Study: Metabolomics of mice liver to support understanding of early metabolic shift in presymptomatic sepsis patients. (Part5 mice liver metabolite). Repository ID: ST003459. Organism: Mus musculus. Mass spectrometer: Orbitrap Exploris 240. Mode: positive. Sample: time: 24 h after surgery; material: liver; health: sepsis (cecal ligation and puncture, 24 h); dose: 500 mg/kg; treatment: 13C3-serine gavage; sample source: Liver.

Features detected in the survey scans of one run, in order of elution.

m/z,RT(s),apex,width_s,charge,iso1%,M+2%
203.128,536,4.3e5,4,-,-,-
281.173,536,3.9e5,3,-,-,-
143.070,536,3.0e5,4,-,-,-
149.045,536,2.4e5,3,-,-,-
101.060,536,2.1e5,24,-,-,-
181.071,536,1.9e5,3,-,-,-
222.183,537,1.3e6,3,-,-,-
223.064,537,9.5e5,3,-,-,-
167.055,537,5.9e5,3,-,-,-
371.101,537,5.7e5,3,-,-,-
299.062,537,3.2e5,3,-,-,-
299.079,537,3.0e5,3,-,-,-
411.094,537,1.9e5,3,-,-,-
87.078,537,2.0e5,6,-,-,-
330.210,537,1.9e5,5,-,-,-
698.264,538,2.5e5,12,-,-,-
181.050,539,4.3e5,4,-,-,-
317.115,539,3.8e5,3,-,-,-
233.211,539,4.4e5,4,-,-,-
359.291,539,2.9e5,4,-,-,-
353.266,539,2.8e5,14,-,-,-
332.331,540,2.4e5,4,-,-,-
217.143,540,2.4e5,12,-,-,-
111.044,540,1.8e5,8,-,-,-
185.117,540,2.1e6,4,1,12,-
277.237,540,3.1e5,3,-,-,-
475.449,540,1.9e5,12,-,-,-
399.235,541,7.1e5,4,-,-,-
359.243,541,2.9e5,3,-,-,-
271.227,542,1.3e6,5,1,21,-
285.242,542,7.8e5,4,-,-,-
293.209,542,1.8e5,3,-,-,-
275.222,543,6.1e5,5,-,-,-
87.084,543,2.4e5,22,-,-,-
183.174,543,2.0e5,4,-,-,-
233.190,544,1.3e6,3,-,-,-
292.285,544,7.4e5,3,-,-,-
275.258,544,7.2e5,4,-,-,-
355.215,544,4.1e5,3,-,-,-
406.297,544,2.6e5,5,-,-,-
163.112,544,1.8e5,7,-,-,-
357.245,544,4.4e5,5,-,-,-
316.321,544,2.1e5,3,-,-,-
719.491,545,6.3e5,3,1,53,-
397.237,545,6.1e5,6,-,-,-
392.281,545,5.5e5,5,-,-,-
375.255,545,3.1e5,4,-,-,-
415.248,545,2.5e5,5,-,-,-
945.241,546,2.2e5,5,-,-,-
382.837,546,2.3e5,23,-,-,-
659.482,546,2.1e5,18,-,-,-
321.167,547,7.5e5,3,-,-,-
309.204,547,1.9e5,24,-,-,-
200.201,548,1.3e6,4,-,-,-
297.082,548,4.0e5,3,-,-,-
416.367,548,1.3e6,4,1,25,-
421.323,548,3.7e5,3,-,-,-
363.320,548,3.2e5,3,-,-,-
698.263,548,2.3e5,8,-,-,-
788.260,549,6.6e5,14,-,-,-
746.981,549,2.7e5,8,-,-,-
675.700,549,2.5e5,3,-,-,-
788.368,549,2.1e5,5,-,-,-
747.720,550,5.7e5,7,-,-,-
834.039,550,5.3e5,14,-,-,-
787.702,550,3.8e5,5,-,-,-
784.204,550,3.7e5,7,-,-,-
750.504,550,2.6e5,3,-,-,-
709.633,550,2.3e5,5,-,-,-
887.788,550,2.2e5,5,-,-,-
708.528,550,2.1e5,7,-,-,-
744.086,550,2.0e5,4,-,-,-
784.035,550,3.7e5,10,-,-,-
467.205,550,3.5e5,3,-,-,-
711.932,550,2.4e5,4,-,-,-
445.223,550,2.3e5,3,-,-,-
443.205,551,1.8e6,3,1,21,-
336.311,551,1.8e6,3,1,20,-
421.223,551,1.1e6,3,1,19,-
416.268,551,8.7e5,3,-,-,-
247.227,551,7.9e5,7,-,-,-
459.179,551,7.4e5,3,-,-,-
423.241,551,5.7e5,4,-,-,-
835.510,551,5.3e5,12,-,-,-
709.585,551,4.6e5,11,-,-,-
945.575,551,4.2e5,6,-,-,-
789.482,551,2.4e5,7,-,-,-
746.404,552,1.1e6,11,-,-,-
746.826,552,9.2e5,3,-,-,-
319.284,552,8.3e5,3,-,-,-
675.653,552,6.3e5,7,-,-,-
710.334,552,5.0e5,7,-,-,-
784.090,552,4.7e5,5,-,-,-
742.876,552,4.6e5,7,-,-,-
749.402,552,3.5e5,10,-,-,-
326.378,552,3.4e5,3,-,-,-
475.449,552,2.0e5,7,-,-,-
291.253,552,1.2e6,8,1,19,-
746.352,552,6.7e5,7,-,-,-
709.135,552,6.1e5,7,-,-,-
705.731,552,4.5e5,8,-,-,-
749.507,552,4.3e5,7,-,-,-
790.978,552,3.9e5,7,-,-,-
789.036,552,3.1e5,9,-,-,-
742.824,552,2.9e5,10,-,-,-
484.384,552,2.8e5,6,-,-,-
353.266,552,2.8e5,8,-,-,-
835.685,552,2.7e5,7,-,-,-
440.359,552,2.6e5,6,-,-,-
387.274,552,2.6e5,5,-,-,-
528.411,552,2.3e5,6,-,-,-
790.256,552,2.1e5,5,-,-,-
787.926,553,1.8e6,11,-,-,-
746.562,553,1.5e6,14,-,-,-
834.333,553,1.0e6,10,-,-,-
787.760,553,9.7e5,9,3,132,-
886.290,553,6.2e5,14,-,-,-
945.441,553,5.5e5,9,-,-,-
308.279,553,5.5e5,9,-,-,-
352.306,553,5.1e5,9,-,-,-
335.279,553,4.6e5,8,-,-,-
742.718,553,3.9e5,7,-,-,-
396.332,553,3.7e5,4,-,-,-
744.194,553,2.2e5,3,-,-,-
683.295,553,1.9e5,7,-,-,-
685.437,553,1.9e5,7,-,-,-
746.615,554,1.8e6,11,1,29,-
746.510,554,1.8e6,12,-,-,-
273.185,554,1.4e6,4,1,18,-
834.510,554,1.4e6,7,-,-,-
834.392,554,1.0e6,9,-,-,-
787.706,554,4.7e5,10,-,-,-
886.605,554,4.2e5,7,-,-,-
255.232,554,3.8e5,11,-,-,-
742.666,554,3.6e5,8,-,-,-
746.457,554,1.6e6,10,-,-,-
834.274,554,1.3e6,7,-,-,-
834.215,554,1.3e6,9,-,-,-
834.156,554,1.2e6,8,-,-,-
709.235,554,1.0e6,12,-,-,-
746.773,554,1.0e6,9,-,-,-
886.417,554,9.2e5,7,-,-,-
789.313,554,6.7e5,3,-,-,-
945.306,554,6.4e5,7,-,-,-
709.084,554,6.0e5,8,-,-,-
887.665,554,5.6e5,3,-,-,-
749.243,554,4.4e5,6,-,-,-
711.882,554,4.1e5,8,-,-,-
705.780,554,2.7e5,9,-,-,-
838.799,554,2.1e5,6,-,-,-
788.037,555,1.9e6,7,-,-,-
675.509,555,8.7e5,3,-,-,-
886.228,555,6.7e5,7,2,68,-
742.769,555,6.6e5,7,-,-,-
945.242,555,5.7e5,8,3,86,-
789.204,555,5.7e5,9,-,-,-
709.535,555,5.7e5,12,1,63,-
749.295,555,5.1e5,6,-,-,-
835.746,555,4.5e5,3,-,-,-
791.145,555,4.5e5,5,-,-,-
791.089,555,4.5e5,7,-,-,-
887.602,555,4.3e5,5,-,-,-
784.147,555,4.1e5,7,-,-,-
945.377,555,3.9e5,12,-,-,-
708.381,555,3.7e5,9,-,-,-
790.477,555,3.4e5,5,-,-,-
712.030,555,3.4e5,7,-,-,-
887.728,555,3.0e5,11,-,-,-
833.451,555,3.0e5,7,-,-,-
711.332,555,3.0e5,5,-,-,-
785.422,555,2.5e5,11,-,-,-
787.982,556,2.0e6,11,1,20,-
834.451,556,1.5e6,7,-,-,-
746.668,556,1.5e6,12,-,-,-
709.285,556,1.4e6,11,-,-,-
394.280,556,1.1e6,5,1,25,-
675.557,556,9.0e5,5,-,-,-
787.815,556,8.6e5,11,3,180,-
886.353,556,7.9e5,5,-,-,-
709.435,556,7.8e5,8,1,67,-
788.372,556,7.7e5,4,1,63,-
834.568,556,7.3e5,11,1,75,-
749.454,556,7.0e5,4,-,-,-
886.479,556,7.0e5,11,-,-,-
747.879,556,6.4e5,5,-,-,-
886.541,556,5.5e5,9,-,-,-
887.854,556,4.8e5,7,-,-,-
711.978,556,4.7e5,3,-,-,-
789.147,556,4.4e5,8,-,-,-
675.748,556,4.3e5,9,-,-,-
783.924,556,4.0e5,7,-,-,-
203.086,556,3.9e5,8,-,-,-
945.175,556,3.9e5,7,-,-,-
372.347,556,3.9e5,3,-,-,-
749.717,556,3.7e5,9,1,67,-
745.563,556,3.6e5,7,-,-,-
747.825,556,3.4e5,8,-,-,-
747.562,556,3.4e5,13,-,-,-
713.028,556,3.4e5,7,-,-,-
415.210,556,3.3e5,5,-,-,-
